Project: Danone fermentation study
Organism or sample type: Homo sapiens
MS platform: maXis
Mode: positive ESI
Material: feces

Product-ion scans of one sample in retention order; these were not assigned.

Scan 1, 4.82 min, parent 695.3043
164.9357:40 193.0366:42 253.1623:77 272.1797:45 273.1611:37 365.1349:44 376.1810:38 381.1340:42 381.1964:43 383.1465:44 450.2366:38 516.2327:47 536.0919:47 576.2594:40 617.3951:41 635.2569:100 636.2991:67 693.4008:50

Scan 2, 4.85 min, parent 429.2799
125.0961:10 128.0698:7 133.1005:5 135.0073:6 137.0620:5 155.0089:5 157.0833:6 171.0398:5 187.1264:6 212.1110:5 237.1577:5 308.2559:6 368.2796:5 387.2241:5 391.2013:7 400.2981:13 413.2918:6 429.2837:100

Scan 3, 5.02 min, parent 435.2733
77.0062:3 131.1099:3 159.1156:5 193.1243:3 195.1040:3 224.2005:3 227.1260:4 241.1765:3 301.1801:4 333.2410:8 375.2642:8 379.3032:11 397.3057:6 399.3520:4 417.3070:7 433.1500:4 433.2507:17 435.2731:100

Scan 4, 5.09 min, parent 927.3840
167.0886:6 219.1165:4 305.1877:6 365.2100:6 425.2271:4 567.2598:9 627.2877:8 678.9786:7 687.3130:5 747.3257:6 807.3468:13 809.3465:4 867.3115:5 867.3700:20 868.3637:9 923.0103:40 924.0111:17 927.3875:100

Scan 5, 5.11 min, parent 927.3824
131.0831:4 247.9300:5 365.2111:6 453.1848:8 455.3159:7 459.3562:4 567.2587:11 627.2764:8 747.3239:6 807.3371:8 808.3442:4 867.3616:18 868.3642:11 922.9517:5 923.0157:37 924.0072:13 925.0189:5 927.3859:100

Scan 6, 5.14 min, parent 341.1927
105.0314:6 138.1291:4 140.1049:5 151.1126:4 163.0757:30 165.0947:4 171.0319:5 174.1188:4 182.0448:4 235.9778:6 239.0927:3 269.1403:3 285.1378:4 313.8497:4 325.0625:5 339.1204:12 339.2504:8 341.1931:100

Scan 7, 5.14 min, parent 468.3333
93.0708:9 117.0680:5 121.0995:7 149.1360:6 159.1096:7 177.1667:7 183.1185:5 251.0350:6 289.1244:6 293.9051:5 308.2595:100 309.2577:19 310.2675:5 311.2133:5 349.1636:5 350.3071:29 466.2863:8 468.3294:12

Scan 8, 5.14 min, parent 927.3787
145.1026:5 149.0932:5 217.1252:5 247.9334:6 305.1888:5 365.2097:6 627.2737:7 678.9758:8 687.2933:5 747.3161:17 791.0075:5 807.3395:16 808.3391:7 867.3628:34 868.3625:10 923.0161:44 924.0204:19 927.3818:100

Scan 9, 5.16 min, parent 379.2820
105.0341:3 123.1195:2 129.0697:2 135.0760:2 163.0694:2 167.1053:2 172.1345:2 202.8924:3 215.0285:3 312.1294:2 317.2191:3 323.1678:2 347.1851:2 370.7628:2 377.1792:3 377.2296:3 377.2725:3 379.2812:100

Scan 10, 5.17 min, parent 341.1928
81.0719:10 95.0862:7 97.1029:7 105.0327:24 121.1048:5 149.1346:7 163.0770:38 173.1308:5 176.1354:6 180.0745:7 191.1456:5 220.1185:6 285.1451:7 285.2554:7 321.2819:7 339.1206:15 339.2388:7 341.1949:100

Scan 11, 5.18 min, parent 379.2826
119.0779:2 123.0847:2 145.1002:2 148.1234:2 162.1062:2 164.0741:2 181.1028:2 190.1224:2 197.0042:2 230.1945:2 233.2391:4 235.1086:2 236.1652:2 273.0738:3 311.1224:4 353.1751:3 377.2632:8 379.2812:100

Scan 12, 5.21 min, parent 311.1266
81.0331:3 111.0793:4 135.1218:4 137.0981:7 141.1274:4 142.9374:27 147.0461:4 149.0623:4 151.1083:3 153.1250:4 185.1175:5 258.0904:5 291.2042:4 293.1441:5 294.2802:4 309.1319:7 309.2266:4 311.1259:100

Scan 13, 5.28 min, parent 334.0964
105.0334:10 149.0597:100 150.0630:14 334.0969:15

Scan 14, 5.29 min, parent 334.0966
105.0335:13 149.0594:100 150.0631:13 215.0224:5 334.0970:25

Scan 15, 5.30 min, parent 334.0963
105.0333:12 149.0595:100 150.0628:13 334.0966:25

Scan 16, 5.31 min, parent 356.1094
95.0866:5 99.0787:6 105.0330:16 149.0596:100 197.0083:7 215.0229:8 267.0537:6 277.2507:4 356.1102:23

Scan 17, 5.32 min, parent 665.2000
337.1046:100 338.1071:28 351.0839:8 351.1219:10 351.2144:5 353.0774:25 373.2267:9

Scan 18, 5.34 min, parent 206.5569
84.9580:5 93.0692:5 105.0340:100 106.0364:10 133.9784:5 148.0860:5 150.9837:11 160.9765:6 165.1152:5 168.9958:7 179.0019:11 195.0511:16 197.0122:35 198.0171:7 204.0555:8

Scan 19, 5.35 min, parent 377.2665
119.0836:3 130.8573:5 149.0313:3 149.0594:82 150.0606:23 211.1522:5 337.1026:9 377.2691:100

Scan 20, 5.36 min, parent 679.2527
337.1063:55 338.1091:14 363.1193:6 365.1348:100 366.1376:20 677.4498:19

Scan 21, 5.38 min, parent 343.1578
105.0337:45 119.0854:10 128.9339:6 148.9942:9 149.0612:26 150.0642:13 159.9830:7 163.0748:100 194.9840:6 209.0593:10 234.1803:6 276.7402:6 283.0259:8 284.0313:16 285.0404:7 285.2542:6 287.0954:6 341.3632:8

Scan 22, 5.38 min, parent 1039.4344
121.9438:7 195.1142:8 337.1078:8 417.2409:7 456.2249:7 478.2722:7 559.1446:8 619.3005:7 679.3037:10 739.3102:8 799.3639:12 859.3821:7 919.4071:8 959.4665:9 979.4215:19 1022.0547:7 1030.9906:10 1039.4302:100

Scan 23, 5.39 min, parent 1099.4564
131.0842:5 179.0835:7 181.1073:5 477.2520:4 537.2824:4 550.4816:5 679.3085:5 739.3389:4 741.3522:4 799.3600:5 859.3744:6 919.3923:11 979.4216:12 980.4062:5 1039.4257:12 1040.4464:9 1041.4291:4 1099.4551:100

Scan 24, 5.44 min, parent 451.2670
122.0326:9 123.0387:4 139.0386:5 147.0811:5 165.0505:4 182.0531:25 195.0606:11 210.1140:4 261.1396:4 266.1539:6 295.1502:6 321.1633:6 333.1836:4 351.3072:8 363.1764:43 364.1850:20 387.0698:4 451.2653:100

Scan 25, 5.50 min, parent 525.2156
137.0949:19 157.0798:29 161.0562:20 229.0518:20 234.2491:24 261.1095:78 262.1185:32 263.1588:24 305.0995:100 306.1047:34 310.0787:20 321.1708:23 349.1945:22 403.1755:48 409.1253:56 458.2645:23 522.3503:34 523.3772:44

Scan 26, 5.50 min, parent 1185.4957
155.0751:4 221.1144:6 239.1425:4 362.1498:3 503.2753:11 581.3018:4 885.3791:5 945.4113:7 1005.4232:7 1006.4286:6 1007.4249:4 1065.4536:17 1066.4546:7 1067.4531:4 1125.4652:23 1126.5038:12 1127.4752:5 1185.4940:100

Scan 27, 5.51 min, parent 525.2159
105.0358:4 145.1028:5 149.0552:4 157.0831:15 261.1076:6 287.0891:4 305.0988:11 339.1368:4 342.1813:4 409.1347:6 410.1288:3 457.1349:3 481.3343:4 489.3483:3 491.3673:4 523.3164:3 523.3647:3 525.2087:100

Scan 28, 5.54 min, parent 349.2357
113.0231:3 121.1006:4 133.0509:5 149.0597:4 165.0591:5 190.0743:3 195.1255:4 209.1210:5 241.0745:3 249.0665:4 287.6907:4 293.2102:3 303.2702:3 313.2441:6 329.2529:4 335.2903:3 343.1425:4 349.2332:100

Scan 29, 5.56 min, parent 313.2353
105.0331:6 149.0585:100 150.0631:5 253.1347:5 313.2346:88

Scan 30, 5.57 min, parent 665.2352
337.1043:64 338.1086:11 351.1210:100 352.1252:30

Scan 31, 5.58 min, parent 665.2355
337.1041:74 338.1048:14 351.1200:100 352.1246:29

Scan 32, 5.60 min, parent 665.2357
337.1049:88 338.1108:16 351.1204:100 352.1236:24 663.4230:5

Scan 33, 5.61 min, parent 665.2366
337.1041:70 338.1077:10 351.1195:100 352.1239:21 663.4233:9

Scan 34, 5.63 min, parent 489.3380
95.0496:4 111.1134:4 136.0871:2 139.0427:3 149.0922:5 165.0604:3 191.1797:2 235.1661:4 308.1219:2 326.3065:4 327.3051:5 353.1743:2 412.3232:2 459.0944:2 486.3652:2 487.3039:3 487.3319:3 489.3414:100

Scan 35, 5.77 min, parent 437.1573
127.1183:7 149.0224:7 154.9989:7 156.0998:11 157.0113:7 158.0834:21 160.0963:49 242.2733:7 249.1133:7 348.1995:7 363.2097:8 371.2468:8 392.3036:9 422.7885:8 434.1960:7 434.2590:9 435.2663:14 437.1571:100

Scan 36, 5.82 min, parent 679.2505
337.1039:100 338.1083:17 365.1358:66 366.1394:15 676.9089:4

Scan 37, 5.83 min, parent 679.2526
337.1044:100 338.1093:25 365.1365:57 366.1395:11 676.4025:6 676.9047:6 677.4007:4

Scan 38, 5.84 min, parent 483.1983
105.0296:4 116.9887:4 205.1580:3 233.0824:12 234.0793:4 250.0864:4 313.2785:9 329.2133:4 348.0868:4 365.1299:6 435.2345:5 467.3398:4 480.2121:8 480.3070:7 481.2198:17 481.2635:5 481.3290:4 483.1999:100

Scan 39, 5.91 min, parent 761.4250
365.1341:13 415.2466:4 419.2774:100 420.2814:18

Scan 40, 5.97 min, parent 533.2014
105.0339:13 149.0593:4 163.0755:24 197.0119:4 362.1280:100 363.1303:13 399.1105:7 503.1373:14 521.1479:6

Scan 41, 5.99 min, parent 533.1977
105.0339:13 149.0605:6 163.0750:27 179.0017:4 301.1100:5 362.1279:100 363.1313:12 399.1105:8 503.1383:15 504.1420:8 521.1500:5

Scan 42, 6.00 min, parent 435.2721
125.0222:6 163.0770:15 182.0516:7 195.0635:11 266.1541:10 267.1515:7 295.1505:9 306.1786:6 315.2260:7 347.1807:100 348.1837:24 357.2358:7 365.1344:26 366.1413:14 417.2560:21 418.2682:7 433.3300:8 435.2706:62

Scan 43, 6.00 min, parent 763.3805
163.0760:5 321.1431:9 365.1360:41 366.1408:11 417.2555:7 418.2586:4 419.2767:59 420.2842:11 421.2338:100 422.2382:20 423.2401:6

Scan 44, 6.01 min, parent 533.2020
105.0341:8 163.0751:17 215.0230:5 362.1279:100 363.1300:11 399.1146:10 503.1378:11 521.1490:5

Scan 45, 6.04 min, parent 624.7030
85.1022:7 89.0598:12 133.0853:15 144.0769:5 177.1112:10 188.1052:6 210.1168:5 232.1297:6 355.2312:5 365.1354:100 366.1385:22 495.2584:4 622.7015:5 623.0510:21 624.7018:86

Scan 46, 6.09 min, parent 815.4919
85.1025:1 89.0610:3 133.0863:6 144.0760:1 166.0927:2 177.1123:3 221.1397:2 247.2065:2 291.2308:3 407.2017:1 417.2616:1 451.2375:1 772.4313:2 772.9322:1 813.0120:24 813.5126:28 815.4888:100

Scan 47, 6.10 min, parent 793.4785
89.0605:4 133.0858:5 177.1131:4 221.1377:1 247.2066:2 291.2323:2 407.2018:1 451.2284:2 782.4888:2 782.9975:2 783.4827:1 790.9980:31 791.5004:27 793.4771:100

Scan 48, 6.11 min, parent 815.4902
87.0453:2 89.0599:4 133.0856:6 177.1106:3 221.1378:1 247.2058:3 291.2320:2 363.1777:1 407.2061:1 417.2640:1 451.2328:2 749.9519:1 772.4391:2 772.9401:1 804.4976:2 813.0118:28 813.5141:29 815.4898:100

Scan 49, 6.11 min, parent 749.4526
89.0599:4 133.0853:6 177.1123:4 199.1241:1 221.1393:2 243.1509:1 247.2057:2 291.2326:3 738.4604:3 738.9614:2 739.4623:1 746.9733:32 747.4750:29 749.4510:100

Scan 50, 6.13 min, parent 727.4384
85.1009:1 87.0438:1 89.0603:4 121.0637:1 133.0854:5 144.0770:1 177.1114:2 221.1393:2 247.2068:3 291.2319:2 407.2002:1 451.2327:1 684.3821:2 716.4460:2 716.9441:2 724.9590:23 725.4602:20 727.4370:100

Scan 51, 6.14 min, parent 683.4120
89.0600:4 133.0856:5 177.1116:3 199.1269:1 221.1378:3 247.2053:1 265.1653:1 291.2307:2 672.4215:3 672.9178:2 673.4242:1 680.9332:26 681.4341:19 683.4109:100

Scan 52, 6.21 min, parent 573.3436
85.1002:2 89.0610:4 127.1490:2 133.0855:5 177.1127:3 221.1378:2 232.1303:2 247.2059:1 254.1435:2 265.1643:1 291.2304:2 407.2036:2 499.7882:1 562.3533:4 562.8569:3 570.8662:10 571.3683:7 573.3450:100

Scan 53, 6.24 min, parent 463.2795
85.1005:5 121.0632:4 127.1468:4 133.0851:4 144.0777:2 209.1201:2 247.2040:2 287.1551:2 291.2296:2 389.2185:3 419.2283:2 419.2490:2 433.1998:2 460.3351:2 460.7964:3 461.2902:1 461.3280:3 463.2805:100

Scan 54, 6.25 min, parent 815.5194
89.0589:1 133.0839:1 142.9472:1 155.0686:1 177.1149:2 200.0965:1 215.0919:1 331.1723:1 463.2539:1 551.3127:1 567.2928:1 617.3664:1 729.4022:2 811.5598:3 812.5669:2 813.0104:1 813.5025:2 815.5117:100

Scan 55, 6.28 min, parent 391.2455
133.1019:2 155.1043:3 202.0964:3 242.9933:2 245.1589:3 249.1832:3 271.1188:3 329.1761:2 331.2261:2 331.2539:3 339.2310:2 339.2624:3 351.1590:2 358.2841:2 371.0374:2 371.6864:3 375.2811:5 391.2473:100

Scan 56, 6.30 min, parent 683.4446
133.0851:1 199.0942:1 261.2235:1 287.1417:1 331.1684:1 337.1032:2 338.1061:1 365.1382:4 366.1407:1 385.1781:6 386.1804:3 597.3278:2 598.3307:1 679.4178:1 680.9305:2 681.3789:1 681.4275:2 683.4349:100

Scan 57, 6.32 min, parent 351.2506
98.9686:2 128.1497:2 134.1066:2 134.9987:1 155.1005:1 165.0874:1 180.1161:2 235.2014:1 271.1172:2 275.2433:2 277.0064:2 332.1463:2 333.2196:1 349.1991:2 349.2347:2 349.2754:2 351.2499:100

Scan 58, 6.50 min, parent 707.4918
704.5437:1 707.4924:100

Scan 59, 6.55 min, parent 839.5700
501.2586:3 502.2614:1 835.6140:3 836.6190:2 837.6151:1 839.5709:100

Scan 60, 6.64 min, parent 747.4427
315.0955:5 389.1711:8 445.2328:100 446.2365:24
